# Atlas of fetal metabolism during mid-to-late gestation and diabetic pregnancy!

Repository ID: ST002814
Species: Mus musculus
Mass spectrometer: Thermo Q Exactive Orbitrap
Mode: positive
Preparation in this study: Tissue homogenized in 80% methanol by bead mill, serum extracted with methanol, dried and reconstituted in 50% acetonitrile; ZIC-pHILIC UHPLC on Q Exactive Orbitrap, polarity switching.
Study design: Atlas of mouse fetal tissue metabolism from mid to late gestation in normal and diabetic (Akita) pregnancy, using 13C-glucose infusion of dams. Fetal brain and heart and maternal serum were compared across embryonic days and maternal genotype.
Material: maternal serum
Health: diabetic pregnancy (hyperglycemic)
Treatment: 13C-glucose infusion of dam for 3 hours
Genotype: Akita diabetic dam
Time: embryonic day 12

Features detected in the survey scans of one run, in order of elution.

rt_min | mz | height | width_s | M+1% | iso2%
7.05 | 502.143 | 1.7e5 | 15 | - | -
7.05 | 394.109 | 1.7e5 | 21 | - | -
7.05 | 306.060 | 1.4e5 | 15 | - | -
7.05 | 225.067 | 1.4e5 | 18 | - | -
7.05 | 82.052 | 1.1e5 | 12 | - | -
7.05 | 487.179 | 1.1e5 | 12 | - | -
7.05 | 156.093 | 1.1e5 | 12 | - | -
7.05 | 496.202 | 1.1e5 | 15 | - | -
7.05 | 222.057 | 1.1e5 | 24 | - | -
7.05 | 493.197 | 1.1e5 | 15 | - | -
7.05 | 492.189 | 1.1e5 | 15 | - | -
7.05 | 168.096 | 9.9e4 | 54 | - | -
7.05 | 395.113 | 9.7e4 | 18 | - | -
7.05 | 233.112 | 8.5e4 | 21 | - | -
7.05 | 367.163 | 8.4e4 | 15 | - | -
7.05 | 497.206 | 7.9e4 | 15 | - | -
7.05 | 396.124 | 7.6e4 | 15 | - | -
7.05 | 314.134 | 6.4e4 | 21 | - | -
7.05 | 263.073 | 5.7e4 | 15 | - | -
7.05 | 102.083 | 4.9e4 | 15 | - | -
7.10 | 120.030 | 3.8e5 | 15 | - | -
7.10 | 120.081 | 3.6e5 | 24 | - | -
7.10 | 120.099 | 3.5e5 | 18 | - | -
7.10 | 92.061 | 3.1e5 | 9 | - | -
7.10 | 405.067 | 2.2e5 | 18 | - | -
7.10 | 324.148 | 2.1e5 | 18 | - | -
7.10 | 174.087 | 2.0e5 | 24 | - | -
7.10 | 393.106 | 2.0e5 | 21 | - | -
7.10 | 250.098 | 1.8e5 | 24 | - | -
7.10 | 343.152 | 1.0e5 | 21 | - | -
7.10 | 304.149 | 1.0e5 | 24 | - | -
7.10 | 390.103 | 9.7e4 | 24 | - | -
7.10 | 403.140 | 9.0e4 | 12 | - | -
7.10 | 300.136 | 6.6e4 | 15 | - | -
7.10 | 321.138 | 6.4e4 | 18 | - | -
7.10 | 258.063 | 6.2e4 | 12 | - | -
7.10 | 407.073 | 6.1e4 | 21 | - | -
7.10 | 281.029 | 5.6e4 | 15 | - | -
7.10 | 400.130 | 5.4e4 | 15 | - | -
7.10 | 106.086 | 5.1e4 | 30 | - | -
7.10 | 203.021 | 4.8e4 | 24 | - | -
7.10 | 165.086 | 3.4e4 | 25 | - | -
7.16 | 383.114 | 3.7e5 | 27 | - | -
7.16 | 389.134 | 3.6e5 | 24 | 33 | 27
7.16 | 208.069 | 2.8e5 | 30 | - | -
7.16 | 207.065 | 2.2e5 | 33 | - | -
7.16 | 225.046 | 2.1e5 | 27 | - | -
7.16 | 384.117 | 1.8e5 | 27 | - | -
7.16 | 156.102 | 1.7e5 | 24 | - | -
7.16 | 385.121 | 1.7e5 | 24 | - | -
7.16 | 386.124 | 1.6e5 | 27 | - | -
7.16 | 220.029 | 1.1e5 | 39 | - | -
7.16 | 387.127 | 8.2e4 | 18 | - | -
7.16 | 388.131 | 6.9e4 | 21 | - | -
7.16 | 111.068 | 5.4e4 | 15 | - | -
7.16 | 409.080 | 4.9e4 | 12 | - | -
7.20 | 386.144 | 1.7e5 | 41 | - | -
7.20 | 86.060 | 1.4e5 | 33 | - | -
7.20 | 283.040 | 9.2e4 | 15 | - | -
7.20 | 749.992 | 8.9e4 | 18 | - | -
7.20 | 222.036 | 8.8e4 | 27 | - | -
7.20 | 387.148 | 8.7e4 | 35 | - | -
7.20 | 392.144 | 8.4e4 | 21 | - | -
7.20 | 221.032 | 8.1e4 | 36 | - | -
7.20 | 261.119 | 8.0e4 | 21 | - | -
7.20 | 395.154 | 7.5e4 | 24 | - | -
7.20 | 163.977 | 6.7e4 | 21 | - | -
7.20 | 467.196 | 6.4e4 | 20 | - | -
7.20 | 112.087 | 5.3e4 | 48 | - | -
7.20 | 318.158 | 5.3e4 | 12 | - | -
7.20 | 398.185 | 5.2e4 | 21 | - | -
7.20 | 221.024 | 4.4e4 | 12 | - | -
7.20 | 90.050 | 4.4e4 | 18 | - | -
7.25 | 132.054 | 2.8e5 | 18 | - | -
7.25 | 279.147 | 2.6e5 | 14 | - | -
7.25 | 90.065 | 2.2e5 | 21 | - | -
7.25 | 90.032 | 2.2e5 | 14 | - | -
7.25 | 392.164 | 1.8e5 | 39 | 30 | 28
7.25 | 90.047 | 1.5e5 | 14 | - | -
7.25 | 464.185 | 1.4e5 | 24 | - | -
7.25 | 461.175 | 1.1e5 | 20 | - | -
7.25 | 459.169 | 9.2e4 | 14 | - | -
7.25 | 292.094 | 8.9e4 | 18 | - | -
7.25 | 114.055 | 8.6e4 | 21 | - | -
7.25 | 389.154 | 8.4e4 | 39 | - | -
7.25 | 256.101 | 6.8e4 | 12 | - | -
7.25 | 91.052 | 6.5e4 | 23 | - | -
7.25 | 248.094 | 6.3e4 | 15 | - | -
7.25 | 198.022 | 5.4e4 | 15 | - | -
7.25 | 301.141 | 5.3e4 | 18 | - | -
7.25 | 257.998 | 3.4e4 | 12 | - | -
7.30 | 314.145 | 2.4e5 | 30 | - | -
7.30 | 263.122 | 1.7e5 | 21 | - | -
7.30 | 458.165 | 1.6e5 | 18 | - | -
7.30 | 87.079 | 9.0e4 | 18 | - | -
7.30 | 465.189 | 8.9e4 | 20 | - | -
7.30 | 388.151 | 8.4e4 | 41 | - | -
7.30 | 462.179 | 7.6e4 | 14 | - | -
7.35 | 114.066 | 3.3e5 | 26 | - | -
7.35 | 773.074 | 3.1e5 | 23 | - | -
7.35 | 263.145 | 2.4e5 | 18 | - | -
7.35 | 90.064 | 2.2e5 | 15 | - | -
7.35 | 90.078 | 2.0e5 | 12 | - | -
7.35 | 147.049 | 1.6e5 | 26 | - | -
7.35 | 90.033 | 1.4e5 | 26 | - | -
7.35 | 127.021 | 1.3e5 | 15 | - | -
7.35 | 648.059 | 1.0e5 | 20 | - | -
7.40 | 590.111 | 2.9e5 | 21 | 32 | -
7.40 | 130.089 | 2.6e5 | 9 | - | -
7.40 | 715.125 | 2.0e5 | 18 | - | -
7.40 | 876.105 | 1.6e5 | 15 | - | -
7.40 | 151.069 | 1.4e5 | 54 | - | -
7.40 | 126.037 | 1.4e5 | 20 | - | -
7.40 | 343.163 | 1.2e5 | 21 | - | -
7.40 | 393.076 | 1.1e5 | 20 | - | -
7.40 | 126.017 | 9.9e4 | 15 | - | -
7.40 | 468.107 | 9.6e4 | 21 | - | -
7.40 | 72.056 | 9.0e4 | 18 | - | -
7.40 | 355.109 | 7.0e4 | 15 | - | -
7.40 | 378.045 | 6.5e4 | 20 | - | -
7.40 | 204.122 | 6.3e4 | 45 | - | -
7.40 | 340.082 | 5.4e4 | 15 | - | -
7.40 | 131.069 | 5.2e4 | 15 | - | -
7.40 | 338.154 | 4.6e4 | 18 | - | -
7.45 | 130.033 | 3.5e5 | 15 | 17 | 25
7.45 | 129.066 | 3.2e5 | 24 | - | -
7.45 | 523.046 | 3.1e5 | 29 | 14 | -
7.45 | 130.065 | 2.7e5 | 15 | - | -
7.45 | 518.090 | 2.3e5 | 20 | - | -
7.45 | 348.069 | 2.1e5 | 24 | - | -
7.45 | 130.055 | 2.0e5 | 24 | - | -
7.45 | 751.091 | 1.5e5 | 18 | - | -
7.45 | 150.038 | 8.9e4 | 21 | - | -
7.45 | 150.135 | 8.6e4 | 21 | - | -
7.45 | 144.065 | 8.4e4 | 57 | - | -
7.45 | 110.027 | 7.7e4 | 18 | - | -
7.45 | 167.048 | 7.0e4 | 18 | - | -
7.50 | 147.085 | 3.2e5 | 27 | - | -
7.50 | 398.031 | 2.5e5 | 29 | - | -
7.50 | 189.123 | 2.1e5 | 21 | - | -
7.50 | 85.048 | 1.6e5 | 24 | - | -
7.50 | 204.086 | 1.2e5 | 29 | - | -
7.50 | 150.066 | 1.0e5 | 18 | - | -
7.50 | 217.129 | 9.5e4 | 24 | - | -
7.50 | 775.070 | 8.1e4 | 20 | - | -
7.50 | 273.017 | 7.7e4 | 27 | - | -
7.50 | 272.090 | 7.6e4 | 12 | - | -
7.50 | 75.031 | 5.8e4 | 21 | - | -
7.55 | 130.035 | 2.9e5 | 18 | - | -
7.55 | 130.044 | 1.8e5 | 21 | - | -
7.55 | 131.047 | 1.5e5 | 24 | - | -
7.55 | 151.087 | 1.3e5 | 29 | - | -
7.55 | 86.051 | 1.3e5 | 18 | - | -
7.55 | 522.118 | 1.1e5 | 12 | - | -
7.55 | 970.252 | 1.1e5 | 38 | - | -
7.55 | 130.069 | 9.2e4 | 21 | - | -
7.55 | 130.060 | 9.1e4 | 15 | - | -
7.55 | 130.057 | 9.1e4 | 17 | - | -
7.55 | 251.069 | 8.1e4 | 35 | - | -
7.55 | 130.039 | 7.8e4 | 18 | - | -
7.55 | 151.083 | 7.5e4 | 15 | - | -
7.55 | 133.043 | 6.3e4 | 12 | - | -
7.55 | 161.092 | 5.8e4 | 21 | - | -
7.55 | 133.020 | 5.1e4 | 15 | - | -
7.59 | 130.066 | 3.1e5 | 27 | - | -
7.59 | 130.011 | 2.6e5 | 24 | - | -
7.59 | 367.133 | 2.4e5 | 18 | - | -
7.59 | 148.128 | 2.0e5 | 12 | - | -
7.59 | 268.101 | 1.9e5 | 24 | - | -
7.59 | 258.074 | 1.4e5 | 12 | - | -
7.59 | 149.132 | 1.4e5 | 12 | - | -
7.59 | 389.115 | 1.0e5 | 12 | - | -
7.59 | 274.121 | 1.0e5 | 17 | - | -
7.59 | 296.154 | 8.6e4 | 15 | - | -
7.59 | 116.034 | 7.6e4 | 17 | - | -
7.59 | 261.144 | 7.3e4 | 12 | - | -
7.59 | 87.056 | 5.9e4 | 21 | - | -
7.59 | 271.111 | 4.4e4 | 15 | - | -
7.65 | 307.112 | 3.4e5 | 18 | - | -
7.65 | 155.042 | 3.2e5 | 12 | - | -
7.65 | 171.076 | 3.0e5 | 30 | - | -
7.65 | 239.063 | 2.1e5 | 12 | - | -
7.65 | 521.207 | 1.1e5 | 18 | - | -
7.65 | 173.091 | 1.1e5 | 15 | - | -
7.65 | 295.112 | 1.0e5 | 21 | - | -
7.65 | 278.123 | 9.8e4 | 20 | - | -
7.65 | 515.187 | 9.5e4 | 21 | - | -
7.65 | 152.047 | 9.3e4 | 347 | - | -
7.65 | 150.106 | 8.8e4 | 24 | - | -
7.65 | 517.194 | 8.4e4 | 12 | - | -
7.65 | 345.059 | 7.9e4 | 15 | - | -
7.65 | 518.197 | 7.8e4 | 12 | - | -
7.65 | 212.083 | 6.8e4 | 20 | - | -
7.65 | 119.090 | 6.0e4 | 29 | - | -
7.69 | 358.163 | 3.2e5 | 20 | 21 | -
7.69 | 147.062 | 2.3e5 | 27 | - | -
7.69 | 161.128 | 1.5e5 | 20 | - | -
7.69 | 146.092 | 1.5e5 | 18 | - | -
7.69 | 143.118 | 1.4e5 | 20 | - | -
7.69 | 88.038 | 4.7e4 | 21 | - | -
